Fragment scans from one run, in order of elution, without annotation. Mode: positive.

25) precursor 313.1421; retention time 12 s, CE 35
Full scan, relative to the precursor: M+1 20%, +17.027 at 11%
strong (>30%): 91.0546 149.0230
medium (5-30%): 193.1332
weak (<5%): 91.0314 164.1081 176.1077 221.1289 239.1400

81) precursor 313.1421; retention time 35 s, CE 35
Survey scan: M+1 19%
strong (>30%): 91.0546 149.0231
medium (5-30%): 193.1333
weak (<5%): 176.1068 194.1171 221.1279 239.1396

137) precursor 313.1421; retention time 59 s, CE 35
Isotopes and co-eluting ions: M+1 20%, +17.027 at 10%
strong (>30%): 91.0546 149.0231
medium (5-30%): 193.1333
weak (<5%): 91.0768 164.1073 176.1075 221.1293 239.1384

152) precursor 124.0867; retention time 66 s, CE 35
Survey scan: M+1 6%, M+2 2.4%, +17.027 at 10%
strong (>30%): 124.0869
weak (<5%): 83.0606

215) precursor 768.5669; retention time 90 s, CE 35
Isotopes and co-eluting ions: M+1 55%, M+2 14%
strong (>30%): 319.1085 375.1709
medium (5-30%): 184.0730 263.0458
weak (<5%): 57.0705 431.2331

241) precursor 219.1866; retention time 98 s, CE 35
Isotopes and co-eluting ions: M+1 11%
strong (>30%): 219.1867
weak (<5%): 219.0881 219.1138 219.1419 219.2215 219.2709

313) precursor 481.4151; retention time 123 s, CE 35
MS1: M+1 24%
strong (>30%): 200.1449
medium (5-30%): 142.1032 182.1344 200.2001
weak (<5%): 199.1486

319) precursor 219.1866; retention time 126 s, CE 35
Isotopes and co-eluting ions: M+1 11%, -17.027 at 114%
strong (>30%): 219.1870
weak (<5%): 160.0756 183.1378 201.1484 202.1497 203.1431

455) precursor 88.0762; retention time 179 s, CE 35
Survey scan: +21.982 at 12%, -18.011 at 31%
strong (>30%): 72.0813
medium (5-30%): 67.4319 67.6561 70.5149

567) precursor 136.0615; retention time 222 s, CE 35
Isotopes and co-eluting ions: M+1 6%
strong (>30%): 136.0616
weak (<5%): 119.0352

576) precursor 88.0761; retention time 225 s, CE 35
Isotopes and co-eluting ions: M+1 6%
strong (>30%): 72.0813

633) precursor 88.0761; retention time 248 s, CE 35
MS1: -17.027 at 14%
strong (>30%): 72.0814

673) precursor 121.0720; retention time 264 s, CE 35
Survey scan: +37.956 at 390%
strong (>30%): 100.0249 118.0355
medium (5-30%): 66.9918 80.0498

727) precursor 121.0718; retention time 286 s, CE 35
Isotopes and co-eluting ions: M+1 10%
strong (>30%): 100.0248 118.0349
medium (5-30%): 62.0436 76.0846 94.9323 118.0040

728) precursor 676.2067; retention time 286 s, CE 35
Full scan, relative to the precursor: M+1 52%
strong (>30%): 557.1627 616.1754
weak (<5%): 61.9072 498.1507

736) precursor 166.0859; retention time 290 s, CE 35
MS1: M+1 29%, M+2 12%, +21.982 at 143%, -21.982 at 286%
strong (>30%): 120.0808
medium (5-30%): 166.0869
weak (<5%): 103.0551 107.0501 120.1148 124.0876 131.0495

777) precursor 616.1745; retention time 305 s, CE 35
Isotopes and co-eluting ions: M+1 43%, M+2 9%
strong (>30%): 557.1627 616.1755
medium (5-30%): 61.9067 212.0948 498.1492
weak (<5%): 543.1456

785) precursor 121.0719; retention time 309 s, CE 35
strong (>30%): 100.0247 118.0350
medium (5-30%): 78.2710 80.0503 119.4512

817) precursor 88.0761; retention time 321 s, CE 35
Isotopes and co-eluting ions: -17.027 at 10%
strong (>30%): 72.0813
medium (5-30%): 50.5888

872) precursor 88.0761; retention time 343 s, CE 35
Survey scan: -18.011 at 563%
strong (>30%): 72.0813
medium (5-30%): 50.9539 50.9792 51.7864 59.4173 61.6374 80.3689

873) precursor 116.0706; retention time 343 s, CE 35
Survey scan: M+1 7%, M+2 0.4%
strong (>30%): 70.0657 116.0706

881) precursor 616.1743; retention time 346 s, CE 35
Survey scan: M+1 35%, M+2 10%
strong (>30%): 557.1625 616.1754
medium (5-30%): 61.9069 498.1483
weak (<5%): 543.1476

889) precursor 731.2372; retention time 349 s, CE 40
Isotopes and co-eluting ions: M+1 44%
strong (>30%): 557.1625 616.1753
medium (5-30%): 61.9071 498.1493
weak (<5%): 543.1467

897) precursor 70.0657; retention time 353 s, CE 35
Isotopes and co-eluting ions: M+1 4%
strong (>30%): 70.0657
weak (<5%): 68.0501

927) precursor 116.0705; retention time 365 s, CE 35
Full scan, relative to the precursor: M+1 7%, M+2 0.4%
strong (>30%): 70.0657 116.0706

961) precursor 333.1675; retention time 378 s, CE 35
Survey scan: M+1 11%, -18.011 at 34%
strong (>30%): 212.0946

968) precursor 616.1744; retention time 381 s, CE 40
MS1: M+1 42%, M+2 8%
strong (>30%): 557.1625
medium (5-30%): 498.1499 616.1762
weak (<5%): 61.9071

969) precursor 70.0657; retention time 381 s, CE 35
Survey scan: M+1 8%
strong (>30%): 70.0657
weak (<5%): 68.0500

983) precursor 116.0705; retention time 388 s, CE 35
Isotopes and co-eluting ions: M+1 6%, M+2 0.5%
strong (>30%): 70.0657 116.0706

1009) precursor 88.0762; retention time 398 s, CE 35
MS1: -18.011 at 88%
strong (>30%): 72.0813
medium (5-30%): 65.5320 67.6925 82.8262

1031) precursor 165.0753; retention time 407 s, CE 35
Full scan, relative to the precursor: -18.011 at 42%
strong (>30%): 74.0243 102.0549 118.0863 120.0812 124.0873
medium (5-30%): 149.0246

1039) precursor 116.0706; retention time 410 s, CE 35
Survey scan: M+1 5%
strong (>30%): 70.0657 116.0707

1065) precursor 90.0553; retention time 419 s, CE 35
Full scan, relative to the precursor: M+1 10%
strong (>30%): 72.0815 90.0554
medium (5-30%): 55.9779

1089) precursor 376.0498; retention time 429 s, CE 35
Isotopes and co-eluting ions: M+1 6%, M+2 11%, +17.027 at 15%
strong (>30%): 126.0218

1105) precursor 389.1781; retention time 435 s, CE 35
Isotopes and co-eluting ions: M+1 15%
strong (>30%): 104.1072 258.1096
medium (5-30%): 184.0732
weak (<5%): 86.0968 124.9995

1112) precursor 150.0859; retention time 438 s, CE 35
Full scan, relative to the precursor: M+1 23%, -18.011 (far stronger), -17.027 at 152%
strong (>30%): 86.0515 133.0598
medium (5-30%): 87.0549 150.0865
weak (<5%): 103.0779

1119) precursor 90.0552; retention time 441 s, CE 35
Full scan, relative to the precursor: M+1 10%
strong (>30%): 90.0553
medium (5-30%): 70.4709 86.0947

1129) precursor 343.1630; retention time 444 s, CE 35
strong (>30%): 212.0946
medium (5-30%): 132.0766
weak (<5%): 90.0553

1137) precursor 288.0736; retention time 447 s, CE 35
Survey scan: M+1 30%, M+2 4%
strong (>30%): 126.0219 138.0217 168.0322 252.0531
medium (5-30%): 85.0288 97.0287 108.0116 127.0390 143.0574 192.0320 204.0322 234.0425 270.0640
weak (<5%): 81.0340 86.0606 99.0444 103.0390 109.0289 115.0389 120.0117 126.0587 164.0374 166.0170 180.0327 206.0485 216.0329

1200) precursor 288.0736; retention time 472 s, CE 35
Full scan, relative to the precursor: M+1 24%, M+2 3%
strong (>30%): 126.0218 138.0217 168.0322
medium (5-30%): 85.0288 97.0287 108.0115 127.0387 192.0320 204.0321 234.0421 252.0533 270.0635
weak (<5%): 69.0340 81.0339 86.0604 103.0391 109.0286 120.0114 143.0575 150.0216 164.0375 180.0320 206.0469 216.0325

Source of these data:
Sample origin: Mus musculus
Mass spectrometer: Thermo Q Exactive Orbitrap
This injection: material: fetal heart; treatment: 13C-glucose infusion of dam for 3 hours; time: embryonic day 12; genotype: Akita diabetic dam; health: diabetic pregnancy (hyperglycemic)
Title: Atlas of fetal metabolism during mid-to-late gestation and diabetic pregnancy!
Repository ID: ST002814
